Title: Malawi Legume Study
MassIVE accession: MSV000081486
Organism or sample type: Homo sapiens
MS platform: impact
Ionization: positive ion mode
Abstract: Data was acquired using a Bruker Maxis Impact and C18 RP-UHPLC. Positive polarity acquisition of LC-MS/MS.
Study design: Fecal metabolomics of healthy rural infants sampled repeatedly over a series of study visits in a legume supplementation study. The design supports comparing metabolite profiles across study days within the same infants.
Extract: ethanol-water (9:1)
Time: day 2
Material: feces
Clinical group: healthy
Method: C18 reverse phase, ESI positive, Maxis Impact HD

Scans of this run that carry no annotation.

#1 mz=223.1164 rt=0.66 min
[84.0821,4%]
[86.0944,3%]
[100.9682,3%]
[113.9613,2%]
[117.0701,3%]
[119.0736,12%]
[120.0805,9%]
[129.0459,3%]
[130.0665,6%]
[134.9347,3%]
[138.1028,4%]
[140.9194,3%]
[145.0815,3%]
[149.0598,3%]
[151.1291,4%]
[154.0304,3%]
[158.0991,27%]
[161.9993,4%]
[167.0200,3%]
[167.9874,3%]
[176.0248,5%]
[176.1060,100%]
[177.0582,5%]
[177.1080,9%]
[178.0828,4%]
[178.1192,5%]
[179.0224,3%]
[180.9969,5%]
[182.0790,3%]
[194.0711,2%]
[195.1162,3%]
[197.0265,3%]
[215.0100,3%]
[217.9835,3%]
[221.0777,4%]
[223.1153,8%]

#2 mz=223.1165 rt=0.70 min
[83.0830,3%]
[95.0837,3%]
[96.0860,4%]
[107.0517,2%]
[110.0766,6%]
[114.0930,2%]
[117.0612,2%]
[119.0733,16%]
[119.9842,2%]
[120.0834,5%]
[131.0483,3%]
[131.0719,2%]
[132.0766,3%]
[133.0888,3%]
[136.0891,3%]
[144.0750,3%]
[147.0807,3%]
[149.0590,3%]
[156.0664,3%]
[158.0985,13%]
[159.0989,6%]
[167.0562,2%]
[176.0587,3%]
[176.1070,100%]
[177.1137,9%]
[178.1161,3%]
[198.1349,4%]
[202.1027,3%]
[206.0246,2%]
[223.1155,6%]

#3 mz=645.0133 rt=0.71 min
[141.0002,36%]
[182.9672,29%]
[185.0841,33%]
[234.9087,26%]
[246.1412,26%]
[267.9495,31%]
[287.0879,30%]
[308.0334,45%]
[311.0393,28%]
[359.7547,26%]
[366.8897,35%]
[402.9162,26%]
[422.0070,46%]
[422.8025,28%]
[426.2115,30%]
[440.1253,41%]
[446.0566,37%]
[461.2125,28%]
[469.7516,30%]
[477.1169,29%]
[483.4633,30%]
[494.2440,40%]
[508.9603,45%]
[521.1995,28%]
[526.9224,28%]
[533.6962,37%]
[536.4717,30%]
[539.6288,39%]
[539.9055,37%]
[543.5644,47%]
[549.0958,42%]
[555.9662,30%]
[571.5281,37%]
[622.0248,35%]
[641.7407,30%]
[645.0097,100%]

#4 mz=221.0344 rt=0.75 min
[86.0603,9%]
[105.0320,4%]
[118.0605,6%]
[119.0739,12%]
[129.0761,8%]
[141.9798,5%]
[143.0553,4%]
[156.1019,5%]
[158.0141,5%]
[158.0984,24%]
[173.0123,6%]
[176.1081,100%]
[176.9700,6%]
[179.0148,4%]
[188.1217,4%]
[196.9726,5%]
[204.0540,7%]
[205.0686,4%]
[211.0496,5%]
[215.9534,5%]
[216.9718,5%]

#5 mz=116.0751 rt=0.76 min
[74.9309,11%]
[90.9484,13%]
[98.0169,8%]
[116.0722,100%]

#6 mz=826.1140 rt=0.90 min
[146.0600,4%]
[159.0877,3%]
[182.9659,3%]
[188.0715,21%]
[203.0491,4%]
[205.0947,12%]
[206.1047,5%]
[208.0971,3%]
[227.0288,5%]
[308.0162,3%]
[331.1931,3%]
[352.0348,3%]
[353.9549,3%]
[413.9641,4%]
[416.2135,3%]
[417.9503,3%]
[421.0193,3%]
[444.0734,3%]
[450.4083,3%]
[452.5320,3%]
[461.0114,3%]
[462.0217,4%]
[480.0209,3%]
[480.9261,3%]
[520.0232,3%]
[521.1407,3%]
[543.0156,3%]
[557.5449,3%]
[558.0222,3%]
[602.1238,3%]
[611.6027,3%]
[622.0286,100%]
[623.0244,13%]
[643.9451,3%]
[644.0141,12%]
[693.4052,4%]

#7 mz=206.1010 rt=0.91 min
[115.0518,1%]
[117.0540,1%]
[117.0695,1%]
[118.0657,10%]
[130.0644,1%]
[132.0800,5%]
[142.0652,2%]
[143.0725,4%]
[144.0798,8%]
[146.0598,29%]
[147.0641,2%]
[159.0926,8%]
[160.0780,1%]
[170.0584,4%]
[188.0703,100%]
[189.0745,14%]
[206.1012,2%]

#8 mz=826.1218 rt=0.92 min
[91.9847,4%]
[144.0814,3%]
[146.0599,4%]
[170.9644,3%]
[188.0697,26%]
[203.0537,7%]
[205.0958,44%]
[206.1028,6%]
[266.9346,4%]
[272.9958,4%]
[286.9314,3%]
[289.9711,4%]
[293.9518,5%]
[385.9477,3%]
[418.0263,3%]
[446.3505,4%]
[454.9961,3%]
[458.9937,4%]
[475.9904,3%]
[477.9820,5%]
[486.5062,3%]
[502.9849,3%]
[535.4323,4%]
[540.0035,12%]
[541.9565,4%]
[558.0172,5%]
[580.7066,4%]
[622.0319,100%]
[623.0283,16%]
[643.9897,12%]
[681.4693,4%]
[747.1868,3%]
[779.3174,4%]
[806.6031,5%]
[823.2084,4%]
[824.0064,4%]

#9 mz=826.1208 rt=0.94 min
[120.0010,4%]
[130.0669,4%]
[136.0755,3%]
[146.0595,5%]
[147.0668,3%]
[188.0707,34%]
[189.0754,6%]
[203.0428,4%]
[205.0987,17%]
[243.9403,7%]
[247.9291,3%]
[289.9382,3%]
[292.0018,3%]
[331.9561,4%]
[381.6550,4%]
[393.9585,3%]
[395.9628,4%]
[402.9724,4%]
[403.0721,3%]
[426.0274,3%]
[475.9836,4%]
[477.9931,5%]
[540.0103,9%]
[541.0018,4%]
[558.0141,4%]
[571.0775,3%]
[585.0051,3%]
[610.4570,3%]
[621.9779,9%]
[622.0333,100%]
[622.9515,4%]
[623.0212,12%]
[623.0568,8%]
[624.0303,5%]
[644.0163,7%]
[772.8433,3%]

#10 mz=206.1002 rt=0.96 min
[115.0545,2%]
[117.0594,1%]
[118.0647,7%]
[119.0689,1%]
[132.0825,3%]
[142.0661,2%]
[143.0739,3%]
[144.0801,6%]
[145.0849,1%]
[146.0602,28%]
[147.0626,2%]
[159.0908,5%]
[160.0786,1%]
[170.0585,4%]
[188.0706,100%]
[189.0738,14%]
[206.1028,2%]

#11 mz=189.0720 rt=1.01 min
[93.9999,4%]
[115.0556,4%]
[116.0479,5%]
[117.0602,8%]
[118.0649,70%]
[119.0674,8%]
[129.0508,4%]
[142.0677,8%]
[143.0715,24%]
[144.0794,38%]
[145.0882,7%]
[145.9311,3%]
[146.0596,100%]
[147.0078,4%]
[147.0618,28%]
[160.0800,5%]
[166.9817,5%]
[170.0632,5%]
[172.0581,5%]
[179.9819,3%]

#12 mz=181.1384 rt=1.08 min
[94.0678,10%]
[97.9953,10%]
[107.1264,18%]
[109.0983,14%]
[110.0103,20%]
[113.9600,10%]
[121.0876,15%]
[122.0564,9%]
[125.0019,17%]
[131.9757,11%]
[134.9449,13%]
[136.0732,13%]
[136.1140,100%]
[137.1143,22%]
[141.9603,12%]
[149.0106,15%]
[152.9554,10%]
[153.1407,93%]
[159.9693,52%]
[162.0922,9%]
[163.0863,9%]
[163.1184,15%]
[164.1049,20%]
[172.0683,19%]
[174.0790,13%]
[177.0154,13%]

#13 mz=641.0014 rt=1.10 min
[97.0232,68%]
[185.0358,46%]
[186.0774,56%]
[195.1123,54%]
[203.0999,61%]
[212.9381,56%]
[224.9727,39%]
[248.9736,44%]
[270.9354,61%]
[306.9350,39%]
[344.0418,44%]
[351.1748,41%]
[361.1740,61%]
[386.9939,41%]
[392.2805,78%]
[400.9603,49%]
[435.0582,39%]
[435.8995,59%]
[437.0515,46%]
[446.9691,46%]
[455.9970,46%]
[469.0064,80%]
[469.1737,39%]
[469.2379,66%]
[469.7567,44%]
[474.9648,44%]
[524.5880,85%]
[526.0320,39%]
[534.5651,56%]
[551.4329,61%]
[577.9519,59%]
[598.4946,51%]
[602.0093,100%]
[603.0237,41%]
[622.0421,46%]

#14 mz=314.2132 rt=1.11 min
[79.0592,12%]
[105.0392,12%]
[116.0713,51%]
[132.0443,8%]
[146.9911,11%]
[148.0096,10%]
[149.0337,11%]
[149.0613,100%]
[150.0654,8%]
[151.0724,9%]
[163.0578,17%]
[165.9934,9%]
[167.0451,7%]
[171.1484,8%]
[172.1584,8%]
[174.1372,8%]
[176.0926,8%]
[177.0184,7%]
[192.0340,17%]
[199.1314,7%]
[199.1543,10%]
[199.1657,11%]
[200.1502,9%]
[226.9868,6%]
[230.1600,9%]
[238.0945,8%]
[238.9285,6%]
[249.0580,9%]
[263.1182,7%]
[272.9170,9%]
[275.0474,7%]
[283.9685,8%]
[285.0235,8%]
[305.6834,8%]
[307.1283,8%]
[312.1497,7%]

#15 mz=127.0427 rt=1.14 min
[81.0326,4%]
[83.0069,7%]
[84.9605,64%]
[97.9901,5%]
[99.0000,5%]
[102.9704,12%]
[109.0302,13%]
[120.9827,11%]
[127.0388,100%]

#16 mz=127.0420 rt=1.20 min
[84.9603,73%]
[85.0486,5%]
[102.9688,13%]
[108.0475,7%]
[110.0608,6%]
[127.0388,100%]

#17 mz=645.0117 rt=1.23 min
[172.0918,12%]
[173.1327,16%]
[275.0463,12%]
[287.9571,10%]
[319.1106,15%]
[331.2065,10%]
[333.0596,9%]
[339.1102,10%]
[359.9520,9%]
[372.1044,13%]
[373.8159,9%]
[376.9716,9%]
[394.3507,12%]
[400.1942,9%]
[407.0646,10%]
[410.4451,18%]
[413.0817,13%]
[424.9844,11%]
[471.5139,14%]
[472.9989,10%]
[488.9142,15%]
[489.0560,12%]
[495.0316,18%]
[504.7859,12%]
[511.9375,10%]
[523.4189,19%]
[524.8729,15%]
[526.5534,10%]
[526.9537,15%]
[541.6038,12%]
[542.6172,11%]
[580.0767,10%]
[583.2996,14%]
[610.9097,12%]
[621.9739,11%]
[645.0169,100%]

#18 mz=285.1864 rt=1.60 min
[76.0273,9%]
[111.0823,5%]
[116.0723,11%]
[125.0886,5%]
[133.0681,10%]
[142.1210,100%]
[143.1264,7%]
[151.1515,7%]
[152.0594,6%]
[152.9618,8%]
[153.0800,5%]
[153.1299,8%]
[154.1315,7%]
[162.9569,6%]
[167.1360,11%]
[172.0076,6%]
[177.0056,8%]
[181.1878,8%]
[182.9941,9%]
[201.0155,8%]
[201.0470,7%]
[216.9921,7%]
[235.0986,8%]
[239.1873,7%]
[243.0020,10%]
[247.2464,5%]
[254.9321,7%]
[261.9767,15%]
[264.0168,7%]
[264.0686,10%]
[266.0529,6%]
[276.9306,7%]

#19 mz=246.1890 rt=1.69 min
[85.0265,8%]
[86.0298,8%]
[86.0961,100%]
[87.1009,14%]
[88.1047,8%]
[106.0353,7%]
[116.0723,7%]
[121.0270,4%]
[124.0993,7%]
[143.9990,5%]
[155.1143,4%]
[156.0825,7%]
[164.9864,6%]
[173.0959,6%]
[181.0022,4%]
[184.0357,7%]
[199.1751,5%]
[201.0109,9%]
[202.0477,6%]
[202.1339,8%]
[219.0125,7%]
[222.0045,5%]
[227.0872,6%]
[239.2371,6%]
[243.0177,4%]

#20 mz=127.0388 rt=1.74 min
[84.9599,44%]
[85.0285,4%]
[102.9545,5%]
[102.9711,16%]
[103.9687,6%]
[105.0045,5%]
[110.0311,7%]
[127.0385,100%]

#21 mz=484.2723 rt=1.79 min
[106.8837,10%]
[133.1033,8%]
[140.0651,10%]
[157.1305,6%]
[171.0995,10%]
[173.0547,6%]
[197.0498,6%]
[200.0953,5%]
[208.0956,5%]
[213.1252,100%]
[214.1242,14%]
[218.0360,6%]
[244.9310,6%]
[252.9804,5%]
[260.8524,5%]
[271.0533,5%]
[291.0433,5%]
[296.1362,8%]
[297.0254,5%]
[299.1368,6%]
[313.9462,6%]
[314.1578,6%]
[315.1256,9%]
[317.1408,6%]
[319.8796,7%]
[366.1738,6%]
[382.9782,5%]
[392.8512,6%]
[396.2241,6%]
[402.1062,6%]
[413.4378,6%]
[423.2456,7%]
[438.2697,6%]
[449.5179,8%]
[472.7115,5%]
[484.2770,20%]

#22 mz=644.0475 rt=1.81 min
[141.0631,25%]
[202.0429,25%]
[227.0563,26%]
[230.0255,32%]
[231.9342,36%]
[286.0727,34%]
[305.7874,36%]
[311.9478,29%]
[338.1371,27%]
[360.0280,23%]
[413.4220,29%]
[423.8421,48%]
[430.1965,23%]
[431.3137,26%]
[432.9294,26%]
[448.7122,40%]
[454.0435,27%]
[460.1354,40%]
[471.2572,27%]
[481.1777,30%]
[481.9781,32%]
[482.8758,34%]
[517.9811,23%]
[526.0477,30%]
[528.4841,34%]
[533.0751,27%]
[554.5206,26%]
[566.0404,25%]
[582.0259,32%]
[592.1102,32%]
[612.2314,53%]
[617.0217,30%]
[624.1007,23%]
[632.6213,30%]
[640.9484,44%]
[640.9886,100%]

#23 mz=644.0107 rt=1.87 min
[138.0552,11%]
[179.0044,5%]
[186.0778,5%]
[204.0875,4%]
[213.1199,5%]
[217.1154,6%]
[229.1558,5%]
[236.9671,6%]
[273.9529,8%]
[284.0471,4%]
[345.0493,7%]
[366.1535,5%]
[371.1925,4%]
[391.1449,5%]
[394.0072,5%]
[397.9841,4%]
[412.9198,4%]
[414.9572,4%]
[435.9869,5%]
[458.9848,5%]
[467.4244,6%]
[500.9655,5%]
[513.1671,5%]
[529.0168,5%]
[549.5010,7%]
[561.8314,4%]
[562.0286,5%]
[606.8815,5%]
[609.1034,8%]
[619.2595,5%]
[619.9791,5%]
[622.0240,13%]
[633.9434,5%]
[640.9979,7%]
[641.4924,6%]
[644.0096,100%]

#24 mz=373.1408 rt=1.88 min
[85.0289,7%]
[98.0939,8%]
[127.0311,6%]
[131.0052,6%]
[142.0906,6%]
[164.0741,7%]
[173.0916,9%]
[176.0670,10%]
[184.9636,6%]
[199.1050,6%]
[208.0022,12%]
[230.9073,6%]
[267.0269,6%]
[285.0121,7%]
[288.1125,7%]
[297.9835,8%]
[299.1243,9%]
[300.8890,7%]
[311.1854,8%]
[314.0911,10%]
[322.8109,7%]
[328.7037,7%]
[333.0562,7%]
[336.2462,9%]
[338.9616,6%]
[340.0055,6%]
[341.1779,7%]
[345.2307,8%]
[355.0710,6%]
[355.1890,10%]
[357.7308,8%]
[358.6639,6%]
[363.1217,6%]
[370.1933,9%]
[371.1863,7%]
[373.1423,100%]

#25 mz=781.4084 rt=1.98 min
[127.0368,8%]
[169.0989,10%]
[171.1115,11%]
[181.0965,7%]
[187.1057,36%]
[188.1161,5%]
[199.1076,9%]
[209.0911,6%]
[229.1187,10%]
[235.1312,7%]
[254.1530,5%]
[258.1403,5%]
[314.1889,7%]
[326.1772,7%]
[349.1866,5%]
[355.1944,12%]
[356.1956,9%]
[366.1501,5%]
[367.2011,12%]
[371.1581,5%]
[375.0108,5%]
[380.1153,5%]
[385.1081,5%]
[395.2220,6%]
[397.2032,7%]
[397.9095,5%]
[401.2098,5%]
[448.9084,5%]
[500.6954,5%]
[530.4886,5%]
[553.2990,12%]
[554.3106,8%]
[573.5323,5%]
[622.0546,9%]
[740.0513,5%]
[781.4102,100%]

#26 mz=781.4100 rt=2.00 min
[116.0675,2%]
[141.1010,2%]
[144.0674,2%]
[169.0958,7%]
[169.9861,2%]
[171.1121,4%]
[181.0964,3%]
[187.1099,30%]
[188.1131,3%]
[197.1357,3%]
[199.1084,9%]
[201.1268,3%]
[204.0849,3%]
[209.0842,3%]
[227.1417,2%]
[229.1192,6%]
[257.0888,2%]
[258.1459,5%]
[270.1445,3%]
[282.1494,2%]
[308.2071,3%]
[355.1960,9%]
[367.2000,14%]
[397.2024,2%]
[427.2193,3%]
[466.2245,3%]
[553.3085,8%]
[556.3041,3%]
[570.0916,2%]
[595.3066,3%]
[622.0412,5%]
[644.0191,3%]
[717.7621,2%]
[729.7021,2%]
[734.9586,2%]
[781.4110,100%]

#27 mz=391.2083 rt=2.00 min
[102.0556,17%]
[122.9305,11%]
[133.0883,9%]
[136.0603,9%]
[141.1015,23%]
[167.1510,9%]
[169.0723,11%]
[169.0942,12%]
[171.1159,33%]
[181.0978,22%]
[187.1084,100%]
[188.1092,19%]
[198.1328,9%]
[199.1087,14%]
[201.1279,16%]
[202.1243,15%]
[229.1149,45%]
[257.0651,8%]
[264.1424,9%]
[274.1617,10%]
[277.1517,11%]
[278.1454,10%]
[299.1624,9%]
[300.9792,8%]
[319.1197,9%]
[325.1142,10%]
[326.1628,8%]
[328.7331,11%]
[332.8658,10%]
[340.4215,11%]
[346.6949,11%]
[348.7555,12%]
[355.2075,9%]
[367.2044,40%]
[368.2005,20%]
[369.0037,11%]

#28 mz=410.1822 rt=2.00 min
[152.0513,6%]
[159.0768,7%]
[164.0819,7%]
[176.0948,7%]
[179.0152,7%]
[184.1079,8%]
[192.8864,6%]
[199.0694,6%]
[200.9111,6%]
[203.1166,8%]
[204.0888,6%]
[209.0660,7%]
[210.0559,10%]
[215.0972,10%]
[216.1483,8%]
[236.1294,6%]
[242.0876,17%]
[261.1069,8%]
[262.1714,10%]
[274.1103,14%]
[313.0547,6%]
[313.1829,10%]
[317.1114,7%]
[318.2753,11%]
[338.1716,7%]
[346.2025,7%]
[351.2605,6%]
[353.0061,6%]
[354.2228,7%]
[375.6613,10%]
[384.0107,7%]
[396.6991,6%]
[397.1068,10%]
[407.1508,10%]
[408.0952,8%]
[410.1830,100%]

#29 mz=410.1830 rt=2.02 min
[84.0808,8%]
[102.0937,7%]
[110.9746,9%]
[120.0809,7%]
[131.0834,10%]
[136.0793,7%]
[170.9804,7%]
[207.0310,12%]
[209.0368,12%]
[222.9729,8%]
[234.9261,8%]
[242.0074,10%]
[249.1311,7%]
[252.1185,11%]
[265.0153,9%]
[269.9779,8%]
[289.0667,8%]
[294.0045,10%]
[294.1104,9%]
[296.1214,8%]
[298.9103,11%]
[301.8401,8%]
[303.1090,7%]
[332.1324,8%]
[334.0171,9%]
[339.2128,14%]
[345.1226,8%]
[349.4315,8%]
[352.1489,8%]
[352.6663,11%]
[359.8630,8%]
[379.1032,8%]
[385.0928,10%]
[390.1897,8%]
[405.6953,7%]
[410.1864,100%]

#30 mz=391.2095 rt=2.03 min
[102.0530,6%]
[133.0372,6%]
[141.1004,6%]
[180.1201,7%]
[187.1078,100%]
[201.1216,23%]
[208.0996,9%]
[210.0302,8%]
[210.1237,6%]
[218.0238,7%]
[220.8157,7%]
[229.1328,12%]
[247.9315,11%]
[248.0394,8%]
[268.1464,6%]
[270.1510,8%]
[274.1663,6%]
[299.1721,7%]
[316.9100,7%]
[337.1161,7%]
[343.8972,9%]
[349.0081,6%]
[355.1935,13%]
[361.4154,8%]
[365.0944,7%]
[367.1984,25%]
[381.2045,6%]
[388.0468,6%]
[389.1754,9%]
[389.2436,7%]
[389.6604,7%]
